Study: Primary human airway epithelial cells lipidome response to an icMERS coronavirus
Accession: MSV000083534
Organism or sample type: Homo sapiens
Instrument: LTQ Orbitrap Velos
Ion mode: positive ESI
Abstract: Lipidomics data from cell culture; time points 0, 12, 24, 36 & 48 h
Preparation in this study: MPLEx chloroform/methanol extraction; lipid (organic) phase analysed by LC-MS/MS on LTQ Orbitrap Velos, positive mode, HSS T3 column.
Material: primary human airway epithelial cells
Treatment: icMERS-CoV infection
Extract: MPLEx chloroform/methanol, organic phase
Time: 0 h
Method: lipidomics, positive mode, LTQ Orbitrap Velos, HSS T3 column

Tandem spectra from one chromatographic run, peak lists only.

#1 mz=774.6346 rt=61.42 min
(184.0950 1000),
(633.7029 105)

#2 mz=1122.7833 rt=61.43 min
(268.2593 160),
(483.7561 148),
(538.5953 132),
(604.7908 135),
(610.5018 123),
(618.9164 170),
(636.7930 727),
(744.7683 133),
(960.8536 931),
(979.0775 210),
(993.3439 115),
(1049.0895 174),
(1065.2512 425),
(1105.1157 1000)

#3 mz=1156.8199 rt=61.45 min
(527.7663 118),
(669.8722 144),
(670.8843 435),
(832.9402 156),
(883.1664 119),
(886.8647 118),
(994.2729 174),
(994.9894 1000),
(995.9160 143),
(1057.4023 117),
(1097.1790 139),
(1098.9788 135),
(1139.4829 268),
(1140.1716 245)

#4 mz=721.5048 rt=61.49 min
(184.1145 1000),
(371.2280 94),
(537.7471 59),
(566.7545 96),
(579.6742 110),
(580.6912 187),
(606.7916 411),
(634.5575 66),
(638.5654 81),
(663.6444 277),
(665.5673 68),
(685.7832 117),
(703.0502 142),
(704.0573 245)

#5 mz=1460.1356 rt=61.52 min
(339.2758 69),
(392.3547 306),
(462.4484 31),
(589.6464 151),
(712.7057 68),
(730.6589 1000),
(731.7589 21),
(952.8926 31),
(980.8811 249)

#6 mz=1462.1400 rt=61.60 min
(339.3859 155),
(340.4006 47),
(392.3764 357),
(393.4239 273),
(589.6722 96),
(590.7080 155),
(591.7724 270),
(730.6953 688),
(731.8031 1000),
(732.6850 649),
(952.8671 48),
(981.3679 97),
(982.1235 145),
(983.0190 311)

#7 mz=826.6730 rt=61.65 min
(183.9996 103),
(683.7574 74),
(684.7732 111),
(685.7478 1000),
(686.5596 20),
(767.6476 365),
(768.7299 38),
(796.9287 25),
(797.9961 23),
(808.9520 40)

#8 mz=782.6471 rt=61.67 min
(264.2936 47),
(356.4137 22),
(390.3597 51),
(391.3512 29),
(392.3934 24),
(393.3906 24),
(590.7186 61),
(602.7079 1000),
(603.5085 40),
(604.7035 141),
(620.6870 313),
(641.6571 79),
(723.6047 36),
(764.7617 30)

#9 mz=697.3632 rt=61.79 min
(305.3019 144),
(311.3096 809),
(312.3360 159),
(323.3182 821),
(340.0110 240),
(552.7566 22),
(577.6082 38),
(599.6849 97),
(641.6719 63),
(660.7727 74),
(661.8631 62),
(678.7863 1000),
(679.7663 719),
(680.4344 507)

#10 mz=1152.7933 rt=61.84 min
(316.2615 166),
(522.4955 108),
(649.1508 142),
(666.7875 830),
(829.0703 117),
(837.9930 102),
(860.2291 130),
(978.8154 213),
(982.8311 98),
(991.1327 158),
(1020.9406 101),
(1107.2100 231),
(1109.2859 129),
(1135.1542 1000)

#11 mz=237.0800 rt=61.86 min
(116.9679 1000),
(134.9784 102),
(152.9888 32),
(195.0358 759)

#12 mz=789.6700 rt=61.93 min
(184.0499 1000),
(185.0028 226),
(186.0312 68),
(604.6472 158),
(648.7450 33),
(731.8533 28),
(770.8087 41),
(771.8320 137)
